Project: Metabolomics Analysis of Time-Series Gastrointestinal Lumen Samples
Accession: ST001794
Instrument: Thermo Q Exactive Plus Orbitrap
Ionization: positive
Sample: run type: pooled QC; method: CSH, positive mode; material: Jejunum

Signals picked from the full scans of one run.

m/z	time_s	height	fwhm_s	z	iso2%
546.833	630	1.8e5	10	-	-
711.608	631	5.5e5	7	-	-
929.761	631	2.2e5	4	1	-
297.263	631	2.2e5	9	-	-
697.592	631	2.2e5	5	-	-
796.742	631	2.0e5	5	-	-
687.551	632	5.6e5	5	1	11
1061.855	632	2.2e5	5	1	-
801.697	632	2.1e5	4	1	-
214.064	632	1.7e5	6	-	-
490.872	632	1.6e5	5	-	-
462.875	632	1.5e5	5	-	-
666.622	632	5.4e5	4	1	-
822.758	632	3.1e5	4	1	-
1320.165	633	2.7e5	4	1	50
139.124	633	8.1e5	4	-	-
214.110	633	3.6e5	17	-	-
827.713	633	3.3e5	5	1	-
853.730	634	1.0e6	5	1	23
848.774	634	7.9e5	6	1	26
919.855	634	2.4e5	4	-	-
869.702	634	1.8e5	5	1	-
369.353	634	4.8e5	8	-	-
214.030	634	3.8e5	4	-	-
932.867	634	2.3e5	6	1	-
877.805	635	2.1e5	5	1	-
139.123	635	7.6e5	4	-	-
196.181	635	1.7e5	10	-	-
918.852	635	3.2e5	5	-	-
793.614	635	2.9e5	5	-	-
895.719	636	4.0e5	6	1	29
944.869	636	7.7e5	5	1	21
842.764	636	6.4e5	5	-	-
385.348	636	3.5e5	5	-	-
213.229	636	2.0e5	9	-	-
828.749	636	1.4e5	3	1	-
958.884	637	5.8e5	5	1	28
801.720	637	5.1e5	6	-	-
130.162	637	2.5e5	6	-	-
367.337	637	2.2e5	5	-	-
